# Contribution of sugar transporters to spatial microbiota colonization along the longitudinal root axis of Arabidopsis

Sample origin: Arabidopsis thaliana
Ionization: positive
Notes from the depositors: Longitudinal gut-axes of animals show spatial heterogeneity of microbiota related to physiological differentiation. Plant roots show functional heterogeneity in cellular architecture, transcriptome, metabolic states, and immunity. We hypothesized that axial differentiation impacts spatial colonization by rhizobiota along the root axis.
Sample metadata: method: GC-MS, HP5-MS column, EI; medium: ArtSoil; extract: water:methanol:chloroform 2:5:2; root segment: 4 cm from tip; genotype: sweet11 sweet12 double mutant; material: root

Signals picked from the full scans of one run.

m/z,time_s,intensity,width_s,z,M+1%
89.0,308,5.5e3,3,-,-
144.0,308,1.8e3,3,-,-
191.1,308,1.0e4,2,-,-
160.0,308,2.2e3,1,-,-
102.0,308,3.9e3,2,-,-
116.0,308,2.6e3,3,-,-
175.0,308,1.5e3,1,-,-
141.0,309,7.5e3,1,-,-
157.0,309,7.0e3,1,-,-
81.0,309,6.9e3,2,-,-
99.0,309,6.6e3,1,-,-
71.0,309,6.3e3,2,-,-
115.0,309,5.4e3,2,-,-
121.0,309,4.5e3,1,-,-
64.9,309,3.0e3,2,-,-
112.9,309,2.7e3,2,-,-
84.0,309,2.6e3,2,-,-
114.0,309,2.4e3,2,-,-
158.9,309,1.8e3,1,-,-
158.0,309,1.6e3,1,-,-
208.0,309,1.0e4,1,1,24
117.0,309,6.4e3,3,-,-
139.0,309,3.4e3,1,-,-
122.9,309,2.3e3,1,-,-
237.0,309,1.6e3,1,-,-
129.0,310,2.2e3,3,-,-
159.0,311,1.6e3,2,-,-
142.0,312,1.8e3,1,-,-
84.0,312,2.7e3,2,-,-
221.0,313,2.9e3,1,1,25
235.0,313,1.3e3,1,-,-
173.0,315,3.5e3,1,1,20
178.0,316,1.5e3,1,-,-
204.1,319,4.8e3,1,-,-
189.0,319,2.5e3,1,1,24
129.0,319,2.1e3,2,-,-
145.0,319,1.7e3,2,-,-
91.0,320,9.2e3,2,-,-
90.0,320,8.3e3,1,-,-
228.0,320,1.4e3,1,-,-
100.0,320,5.9e3,2,-,-
97.0,320,4.1e3,2,-,-
92.0,320,3.1e3,2,-,-
116.0,320,3.1e3,2,-,-
112.0,320,3.0e3,1,-,-
220.0,320,2.6e3,1,-,-
198.0,320,2.2e3,1,-,-
169.9,321,1.5e3,1,-,-
125.0,322,1.0e4,1,-,-
137.0,322,8.8e3,1,1,13
96.0,322,7.7e3,2,-,-
61.0,322,6.4e3,2,-,-
87.0,322,5.8e3,2,-,-
124.0,322,5.0e3,1,-,-
95.0,322,1.8e3,2,-,-
114.0,322,1.7e3,2,-,-
122.0,322,1.3e3,1,-,-
156.0,322,9.4e3,1,-,-
105.0,322,7.1e3,2,-,-
231.0,322,5.3e3,1,1,11
71.0,322,4.6e3,2,-,-
102.0,322,3.7e3,2,-,-
181.0,322,3.7e3,1,1,20
111.0,322,3.1e3,1,-,-
120.9,322,2.4e3,2,-,-
62.0,322,2.1e3,2,-,-
183.0,322,1.3e3,1,-,-
117.0,322,6.9e3,3,-,-
228.0,322,1.5e3,1,-,-
101.0,323,3.9e3,9,-,-
115.0,323,3.7e3,4,-,-
150.0,323,3.4e3,3,-,-
249.0,324,7.4e3,1,-,-
189.0,324,5.2e3,1,-,-
251.0,324,3.1e3,1,1,29
176.9,324,2.9e3,1,-,-
249.9,324,2.4e3,1,-,-
125.0,324,2.1e3,1,-,-
178.9,324,1.5e3,2,-,-
162.9,324,1.4e3,1,-,-
284.9,324,1.4e3,1,-,-
175.0,324,8.6e3,1,1,18
262.1,324,6.7e3,1,-,-
159.1,324,5.3e3,2,-,-
189.9,324,1.4e3,2,-,-
174.0,324,1.8e3,1,-,-
160.9,324,1.8e3,2,-,-
160.0,325,5.8e3,1,-,-
140.0,325,2.9e3,1,-,-
66.9,325,1.7e3,3,-,-
93.0,327,3.7e3,2,-,-
216.0,327,4.7e3,1,1,22
129.0,327,1.4e3,1,-,-
99.0,327,2.5e3,2,-,-
89.0,328,8.3e3,1,-,-
119.0,328,4.6e3,1,-,-
121.0,330,1.3e3,2,-,-
85.0,330,1.8e3,2,-,-
146.1,331,5.3e3,4,-,-
155.9,331,1.6e3,1,-,-
155.0,331,7.4e3,1,-,-
81.0,331,7.2e3,2,1,13
170.0,331,2.0e3,1,1,21
235.1,331,4.1e3,1,1,20
110.9,331,1.5e3,2,-,-
160.9,331,1.4e3,2,-,-
117.0,332,8.3e3,2,-,-
98.0,333,1.6e3,2,-,-
128.0,334,8.2e3,2,-,-
83.0,334,2.2e3,2,-,-
129.0,334,2.0e3,7,-,-
251.0,335,1.6e3,2,-,-
146.1,336,4.1e3,8,-,-
84.1,336,3.2e3,3,-,-
95.0,336,1.9e3,2,-,-
144.0,337,2.2e3,2,-,-
116.0,337,2.0e3,2,-,-
157.0,338,1.3e3,1,-,-
265.0,338,3.8e3,1,1,29
249.0,338,2.8e3,1,-,-
192.9,338,1.9e3,2,1,20
84.1,340,1.9e3,2,-,-
119.0,340,9.1e3,1,-,-
160.0,343,1.7e3,1,-,-
163.0,344,2.4e3,2,-,-
167.0,344,2.9e3,1,1,21
155.0,344,2.8e3,1,-,-
137.0,344,1.6e3,2,-,-
274.0,344,1.5e3,1,-,-
212.0,344,1.6e3,1,-,-
220.0,345,1.6e3,1,-,-
113.0,346,2.6e3,2,-,-
84.0,346,1.3e3,2,-,-
111.0,346,1.3e3,4,-,-
83.0,348,2.0e3,2,-,-
112.0,348,1.3e3,2,-,-
99.1,348,5.8e3,1,-,-
87.0,348,4.8e3,2,-,-
98.1,348,4.2e3,1,-,-
71.0,348,3.7e3,2,-,-
129.1,348,2.9e3,4,-,-
190.0,349,1.9e3,3,-,-
163.0,350,1.5e3,1,1,19
251.0,350,3.4e3,1,-,-
136.0,351,5.5e3,2,1,12
150.1,351,3.5e3,2,-,-
151.0,351,2.2e3,2,-,-
86.0,351,6.7e3,2,-,-
160.1,351,4.4e3,2,1,15
142.0,351,1.9e3,2,-,-
129.1,352,2.2e3,2,-,-
219.1,352,3.0e3,1,-,-
115.0,352,2.6e3,2,-,-
241.0,356,3.2e3,1,1,18
120.0,356,2.5e3,2,-,-
85.0,356,1.5e3,2,-,-
97.0,356,3.7e3,2,-,-
197.0,356,2.6e3,1,1,22
136.9,356,2.5e3,2,-,-
92.0,356,1.8e3,2,-,-
65.0,356,1.5e3,2,-,-
122.0,356,1.0e4,1,1,16
136.0,356,6.8e3,2,-,-
98.0,356,1.8e3,2,-,-
84.0,356,1.5e3,2,-,-
138.0,356,1.5e3,2,-,-
83.0,356,2.0e3,2,-,-
68.1,356,1.8e3,2,-,-
140.0,356,1.8e3,2,-,-
95.0,356,1.7e3,2,-,-
180.0,356,1.4e3,2,-,-
181.0,357,6.6e3,2,1,12
67.0,357,2.5e3,1,-,-
138.9,357,1.7e3,2,-,-
112.0,357,2.5e3,2,-,-
279.1,358,7.5e3,1,1,31
193.0,358,4.5e3,2,1,22
189.0,358,3.7e3,1,-,-
247.0,358,3.6e3,2,-,-
263.0,358,2.7e3,1,1,29
265.0,358,2.7e3,1,1,26
205.0,358,1.9e3,1,-,-
248.9,358,1.5e3,1,1,18
210.9,358,1.3e3,2,-,-
247.9,358,1.3e3,1,-,-
176.9,358,2.3e3,2,-,-
203.0,358,1.4e3,1,-,-
154.0,359,3.5e3,1,-,-
97.1,359,4.2e3,2,-,-
87.0,359,3.5e3,2,-,-
71.1,359,3.2e3,2,-,-
171.1,359,4.5e3,1,1,13
115.0,359,4.2e3,2,-,-
113.1,359,4.0e3,1,-,-
146.1,363,3.3e3,4,-,-
98.0,363,1.6e3,2,-,-
99.0,363,1.5e3,2,-,-
174.0,365,8.4e3,1,1,15
89.0,365,1.9e3,3,-,-
228.0,365,5.3e3,1,1,22
95.0,366,2.0e3,2,-,-
128.0,366,5.0e3,1,-,-
97.0,366,4.6e3,2,-,-
111.0,366,1.6e3,2,-,-
151.0,368,6.7e3,1,1,18
166.0,368,2.3e3,2,1,21
71.1,368,5.8e3,2,-,-
113.1,368,1.7e3,2,-,-
84.0,368,1.5e3,2,-,-
85.1,368,4.4e3,2,-,-
174.1,369,8.5e3,1,-,-
189.0,370,7.5e3,1,-,-
211.0,370,2.3e3,1,1,18
175.0,370,2.1e3,2,-,-
193.0,370,7.9e3,1,1,18
133.0,370,7.8e3,2,-,-
247.0,370,6.2e3,1,-,-
263.0,370,4.4e3,1,-,-
281.0,370,4.4e3,2,1,25
265.0,370,3.6e3,1,-,-
205.0,370,2.4e3,1,-,-
249.0,370,2.3e3,1,1,25
202.9,370,2.3e3,1,-,-
162.9,370,2.2e3,1,-,-
248.0,370,2.0e3,1,-,-
123.9,370,1.5e3,1,-,-
178.9,370,1.3e3,2,-,-
265.9,370,1.3e3,1,-,-
164.9,370,1.3e3,1,-,-
177.9,370,1.3e3,1,-,-
176.9,370,4.6e3,2,-,-
140.0,370,3.1e3,2,-,-
190.0,370,2.3e3,1,-,-
264.0,370,1.5e3,1,-,-
187.0,370,3.4e3,1,-,-
145.0,370,2.3e3,2,-,-
256.0,370,2.0e3,1,1,22
108.0,371,3.3e3,2,-,-
136.0,371,3.3e3,2,1,12
104.0,371,2.4e3,2,-,-
92.0,371,1.3e3,3,-,-
100.0,373,4.3e3,2,-,-
88.0,373,8.7e3,2,-,-
101.0,373,4.0e3,2,-,-
102.0,373,3.1e3,2,-,-
87.0,373,2.8e3,2,-,-
66.9,373,2.7e3,2,-,-
150.0,373,2.3e3,2,-,-
175.0,373,1.9e3,1,-,-
115.0,373,3.0e3,2,-,-
129.0,373,2.8e3,2,-,-
203.0,373,2.2e3,1,1,20
128.0,374,3.0e3,4,-,-
174.0,376,7.7e3,1,-,-
285.0,376,1.4e3,1,-,-
221.0,377,3.1e3,2,-,-
197.1,377,2.0e3,2,-,-
251.0,377,2.5e3,1,-,-
83.0,378,1.9e3,2,-,-
145.0,378,2.1e3,2,-,-
117.0,379,1.1e4,2,-,-
132.0,379,5.3e3,2,-,-
129.0,379,2.7e3,2,-,-
116.0,379,1.4e3,3,-,-
105.0,381,3.5e3,2,-,-
120.0,381,1.5e3,2,-,-
81.0,382,2.2e3,2,-,-
205.0,382,9.5e3,1,1,19
133.0,382,7.3e3,2,-,-
161.0,382,5.1e3,1,1,19
281.1,383,3.1e3,2,-,-
208.9,383,2.4e3,2,1,21
192.9,383,2.1e3,2,-,-
237.0,383,1.6e3,1,-,-
173.1,386,3.8e3,1,1,21
160.1,387,6.0e3,1,1,18
145.0,387,6.0e3,1,-,-
144.0,387,3.7e3,1,-,-
146.0,387,3.2e3,2,-,-
143.0,387,3.1e3,2,-,-
129.0,387,3.1e3,2,-,-
117.0,387,6.2e3,2,-,-
98.1,387,3.9e3,2,-,-
83.1,387,3.4e3,2,-,-
159.0,387,1.3e3,1,-,-
109.0,388,1.4e3,3,-,-
99.0,390,1.4e3,1,-,-
146.1,390,4.5e3,2,-,-
156.0,390,2.1e3,1,-,-
154.0,390,5.2e3,1,1,17
174.0,390,2.2e3,1,1,19
119.9,391,2.6e3,1,-,-
170.0,391,7.2e3,1,1,13
102.0,391,1.6e3,3,-,-
217.0,391,4.2e3,1,1,24
173.0,394,1.6e3,1,-,-
187.1,397,2.0e3,3,-,-
198.0,397,2.1e3,1,-,-
111.1,397,5.2e3,1,-,-
70.1,397,4.5e3,2,-,-
67.0,397,3.4e3,2,-,-
93.0,397,2.2e3,2,-,-
144.0,397,1.8e3,1,-,-
114.0,397,1.4e3,2,-,-
161.0,397,1.4e3,1,-,-
129.0,397,7.9e3,1,-,-
115.0,397,7.2e3,1,-,-
143.0,397,5.9e3,2,-,-
160.1,397,5.1e3,1,-,-
109.1,397,4.7e3,2,-,-
146.1,397,3.4e3,1,-,-
173.1,397,3.3e3,1,1,21
89.0,397,1.8e3,2,-,-
113.1,397,8.2e3,1,-,-
95.0,397,2.0e3,2,-,-
99.0,397,1.9e3,2,-,-
85.0,398,4.0e3,2,-,-
71.1,398,5.9e3,2,-,-
136.0,399,4.7e3,2,-,-
105.0,399,9.6e3,2,-,-
151.0,400,6.1e3,1,-,-
152.0,400,2.5e3,2,-,-
274.0,400,1.8e3,1,1,21
98.0,401,1.8e3,2,-,-
190.1,401,6.9e3,1,-,-
100.0,401,4.3e3,2,-,-
94.0,401,1.8e3,2,-,-
114.1,401,1.7e3,1,-,-
101.8,401,1.6e3,3,-,-
218.1,401,3.6e3,1,1,23
191.0,401,3.2e3,2,-,-
101.0,401,1.8e3,3,-,-
190.0,402,5.5e3,2,-,-
128.0,402,2.0e3,2,-,-
204.0,402,3.0e3,2,1,25
146.0,404,2.5e3,2,-,-
146.0,407,2.1e3,4,-,-
155.0,407,1.5e3,2,-,-
183.0,409,1.4e3,2,-,-
151.0,411,1.5e3,2,-,-
240.0,412,8.6e3,1,1,19
225.0,412,8.3e3,1,1,25
155.0,412,7.9e3,2,1,16
332.1,412,5.3e3,2,1,31
105.0,412,5.0e3,2,-,-
221.1,412,4.6e3,2,-,-
278.1,412,4.1e3,2,1,28
209.0,412,1.6e3,2,-,-
222.0,412,1.3e3,1,-,-
103.0,412,7.0e3,2,-,-
204.0,412,4.2e3,1,-,-
88.0,412,3.7e3,2,-,-
205.0,412,3.5e3,2,-,-
176.0,412,2.7e3,1,-,-
104.0,412,2.3e3,2,-,-
71.0,412,4.2e3,1,-,-
141.1,412,6.9e3,1,-,-
93.0,412,5.2e3,2,-,-
70.1,412,3.7e3,2,-,-
101.0,412,3.2e3,2,-,-
168.2,412,1.6e3,2,-,-
81.1,413,9.4e3,1,-,-
138.1,413,9.2e3,1,-,-
67.0,413,9.0e3,2,-,-
95.1,413,8.8e3,2,-,-
80.0,413,6.9e3,2,-,-
123.1,413,6.9e3,1,-,-
94.1,413,6.8e3,1,-,-
112.0,413,5.0e3,1,-,-
68.0,413,4.9e3,1,-,-
111.1,413,4.8e3,2,-,-
108.0,413,4.2e3,2,-,-
140.1,413,3.8e3,1,-,-
121.0,413,3.3e3,1,-,-
114.0,413,3.0e3,1,-,-
109.0,413,2.4e3,2,-,-
113.0,413,2.2e3,2,-,-
65.0,413,2.1e3,2,-,-
100.0,413,2.1e3,3,-,-
265.0,415,3.4e3,1,1,24
193.0,415,1.8e3,2,1,22
325.1,415,7.6e3,1,1,31
248.9,415,2.0e3,1,-,-
129.0,416,2.1e3,2,-,-
228.0,416,5.4e3,1,1,16
81.1,416,1.0e4,1,-,-
122.1,416,8.8e3,1,-,-
67.0,416,8.4e3,1,-,-
123.1,416,6.5e3,2,-,-
68.1,416,5.5e3,2,-,-
111.1,416,4.7e3,1,-,-
108.0,416,4.3e3,2,-,-
70.0,416,4.0e3,2,-,-
105.0,416,3.1e3,2,-,-
101.0,416,3.1e3,2,-,-
136.0,416,2.0e3,3,-,-
138.1,417,9.0e3,1,-,-
141.1,417,8.0e3,1,-,-
95.1,417,7.2e3,2,-,-
94.0,417,6.7e3,1,-,-
